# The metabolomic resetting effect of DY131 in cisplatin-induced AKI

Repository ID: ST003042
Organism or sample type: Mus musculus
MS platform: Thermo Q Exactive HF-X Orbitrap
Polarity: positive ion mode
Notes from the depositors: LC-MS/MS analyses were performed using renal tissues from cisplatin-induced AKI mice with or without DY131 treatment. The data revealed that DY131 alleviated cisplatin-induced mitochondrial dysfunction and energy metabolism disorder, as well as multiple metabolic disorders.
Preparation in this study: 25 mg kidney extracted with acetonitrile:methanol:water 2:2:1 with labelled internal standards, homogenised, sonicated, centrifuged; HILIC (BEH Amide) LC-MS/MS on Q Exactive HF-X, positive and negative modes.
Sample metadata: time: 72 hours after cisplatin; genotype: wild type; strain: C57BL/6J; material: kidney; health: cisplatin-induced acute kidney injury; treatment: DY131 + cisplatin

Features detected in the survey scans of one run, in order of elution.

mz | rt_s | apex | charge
314.3 | 161 | 1.2e5 | -
860.6 | 162 | 2.9e5 | -
361.3 | 162 | 1.4e5 | -
738.5 | 163 | 2.0e5 | -
484.3 | 163 | 1.5e5 | -
102.1 | 164 | 1.6e5 | -
104.1 | 169 | 1.3e5 | -
487.3 | 169 | 3.6e5 | -
99.0 | 171 | 2.0e5 | -
601.5 | 172 | 3.9e5 | -
239.1 | 172 | 2.5e5 | -
509.3 | 172 | 2.1e5 | -
398.8 | 173 | 1.9e5 | -
185.1 | 173 | 1.0e5 | -
201.0 | 174 | 3.3e5 | -
258.2 | 174 | 1.6e5 | -
170.1 | 174 | 1.5e5 | -
508.8 | 174 | 1.4e5 | -
575.5 | 175 | 3.0e5 | 1
88.1 | 175 | 1.6e5 | -
132.1 | 175 | 1.5e5 | -
84.1 | 176 | 2.4e5 | -
182.0 | 176 | 2.2e5 | -
129.1 | 176 | 2.0e5 | -
489.3 | 176 | 1.7e5 | -
96.1 | 176 | 9.6e4 | -
147.0 | 177 | 3.0e5 | -
206.1 | 177 | 2.9e5 | -
384.1 | 177 | 1.5e5 | -
385.3 | 177 | 1.5e5 | -
89.1 | 177 | 9.3e4 | -
196.0 | 177 | 8.0e4 | -
678.5 | 177 | 2.8e5 | -
99.1 | 177 | 2.6e5 | -
126.1 | 177 | 2.6e5 | -
208.2 | 177 | 2.4e5 | -
531.3 | 177 | 1.4e5 | -
153.1 | 177 | 1.2e5 | -
90.1 | 177 | 1.2e5 | -
74.1 | 177 | 9.8e4 | -
285.1 | 178 | 2.3e5 | -
140.0 | 178 | 2.0e5 | -
326.1 | 178 | 1.1e5 | -
323.1 | 178 | 9.2e4 | -
237.2 | 178 | 7.8e4 | -
95.1 | 178 | 6.0e4 | -
97.0 | 179 | 2.2e5 | -
247.1 | 179 | 1.7e5 | -
120.1 | 179 | 1.5e5 | -
341.3 | 179 | 1.3e5 | -
303.1 | 179 | 9.4e4 | -
162.1 | 179 | 8.3e4 | -
339.2 | 179 | 7.9e4 | -
154.1 | 180 | 3.3e5 | -
282.2 | 180 | 2.5e5 | -
169.1 | 180 | 2.4e5 | -
822.6 | 180 | 1.0e5 | -
102.1 | 181 | 1.6e5 | -
94.0 | 184 | 3.3e5 | -
309.1 | 186 | 3.6e5 | -
182.1 | 186 | 3.1e5 | -
83.1 | 187 | 3.2e5 | -
285.1 | 189 | 3.6e5 | -
446.1 | 189 | 3.2e5 | -
342.0 | 189 | 1.6e5 | -
761.6 | 189 | 1.3e5 | -
97.0 | 189 | 1.1e5 | -
873.1 | 190 | 1.8e5 | -
707.1 | 190 | 1.8e5 | -
287.0 | 190 | 1.4e5 | -
809.7 | 191 | 1.5e5 | -
875.1 | 191 | 1.4e5 | -
363.2 | 191 | 1.3e5 | -
554.1 | 192 | 1.4e5 | -
251.1 | 194 | 4.0e5 | -
186.1 | 194 | 1.7e5 | -
171.0 | 194 | 9.4e4 | -
152.0 | 194 | 7.9e4 | -
239.1 | 195 | 3.4e5 | -
157.0 | 195 | 2.5e5 | 1
219.1 | 195 | 2.3e5 | -
135.6 | 195 | 1.2e5 | -
866.6 | 195 | 1.1e5 | -
212.0 | 195 | 9.2e4 | -
90.1 | 195 | 8.7e4 | -
148.1 | 195 | 6.2e4 | -
187.1 | 195 | 5.7e4 | -
757.6 | 195 | 1.7e5 | -
257.1 | 195 | 1.6e5 | -
196.0 | 195 | 7.1e4 | -
127.1 | 195 | 6.4e4 | -
729.6 | 196 | 3.5e5 | 1
272.1 | 196 | 3.0e5 | -
482.4 | 196 | 2.7e5 | -
326.1 | 196 | 2.3e5 | -
554.3 | 196 | 1.8e5 | -
288.3 | 196 | 1.6e5 | -
247.1 | 196 | 1.6e5 | -
96.1 | 196 | 7.3e4 | -
81.0 | 196 | 6.6e4 | -
744.6 | 196 | 6.4e4 | -
323.1 | 196 | 6.0e4 | -
480.4 | 197 | 2.8e5 | -
97.1 | 197 | 1.7e5 | -
530.3 | 197 | 1.6e5 | -
298.1 | 197 | 6.6e4 | -
265.1 | 197 | 6.5e4 | -
794.6 | 197 | 6.1e4 | -
143.1 | 197 | 5.2e4 | -
113.1 | 198 | 3.7e5 | -
248.1 | 198 | 3.5e5 | -
182.0 | 198 | 3.4e5 | -
161.1 | 198 | 1.2e5 | -
740.5 | 198 | 6.6e4 | -
174.1 | 199 | 3.8e5 | 1
171.1 | 199 | 1.8e5 | -
242.1 | 199 | 1.5e5 | -
392.3 | 199 | 1.3e5 | -
722.5 | 199 | 1.3e5 | -
144.1 | 199 | 4.8e4 | -
220.0 | 200 | 3.9e5 | -
147.0 | 200 | 3.5e5 | -
140.1 | 200 | 1.5e5 | -
116.1 | 200 | 9.4e4 | -
225.0 | 200 | 8.4e4 | -
370.2 | 200 | 8.0e4 | -
155.1 | 200 | 4.4e4 | -
88.1 | 201 | 2.1e5 | -
675.5 | 201 | 1.9e5 | 1
352.1 | 201 | 1.1e5 | -
157.1 | 201 | 9.3e4 | -
673.5 | 201 | 9.2e4 | -
175.1 | 202 | 3.2e5 | -
201.0 | 202 | 3.1e5 | -
358.2 | 202 | 2.1e5 | -
132.1 | 202 | 1.4e5 | -
183.0 | 202 | 1.2e5 | -
777.6 | 202 | 1.1e5 | -
167.2 | 202 | 5.8e4 | -
414.4 | 203 | 4.0e5 | -
799.7 | 203 | 4.0e5 | 1
315.2 | 203 | 1.4e5 | -
833.7 | 203 | 1.4e5 | -
195.0 | 203 | 1.1e5 | -
74.1 | 203 | 8.6e4 | -
776.6 | 203 | 8.1e4 | -
94.0 | 204 | 8.8e4 | -
310.2 | 204 | 7.4e4 | -
156.1 | 204 | 6.0e4 | -
783.6 | 205 | 3.7e5 | -
356.3 | 205 | 3.2e5 | -
422.3 | 205 | 2.9e5 | -
464.4 | 205 | 1.5e5 | -
207.1 | 205 | 1.5e5 | -
324.1 | 205 | 1.0e5 | -
396.3 | 205 | 4.0e5 | -
303.1 | 205 | 1.4e5 | -
328.2 | 205 | 1.1e5 | -
157.1 | 205 | 1.0e5 | -
237.2 | 205 | 9.2e4 | -
120.1 | 205 | 8.9e4 | -
450.3 | 206 | 2.7e5 | -
566.4 | 206 | 1.5e5 | -
95.1 | 206 | 7.6e4 | -
254.1 | 206 | 5.4e4 | -
436.4 | 207 | 2.1e5 | -
271.1 | 207 | 1.2e5 | -
717.6 | 208 | 3.6e5 | 1
722.5 | 208 | 3.1e5 | -
741.5 | 208 | 2.4e5 | 1
245.2 | 208 | 1.3e5 | -
434.3 | 208 | 1.2e5 | -
739.5 | 208 | 1.0e5 | -
723.5 | 209 | 4.0e5 | 1
391.8 | 209 | 3.8e5 | -
99.0 | 209 | 3.4e5 | -
140.0 | 209 | 3.3e5 | -
721.5 | 209 | 2.8e5 | -
392.3 | 209 | 2.3e5 | -
722.0 | 209 | 2.2e5 | -
390.8 | 209 | 2.0e5 | -
714.6 | 209 | 1.3e5 | -
394.3 | 209 | 9.9e4 | -
496.8 | 209 | 5.6e4 | -
236.1 | 209 | 4.6e4 | -
391.3 | 210 | 1.2e5 | -
96.1 | 210 | 7.4e4 | -
263.1 | 210 | 6.5e4 | -
183.0 | 211 | 2.8e5 | -
144.0 | 211 | 2.5e5 | -
518.5 | 211 | 1.8e5 | -
122.5 | 211 | 1.5e5 | -
518.8 | 211 | 1.3e5 | -
842.6 | 211 | 1.1e5 | -
153.1 | 211 | 1.0e5 | -
540.3 | 212 | 3.9e5 | -
673.5 | 212 | 3.6e5 | 1
408.3 | 212 | 3.0e5 | -
540.8 | 212 | 2.0e5 | -
831.7 | 212 | 1.2e5 | -
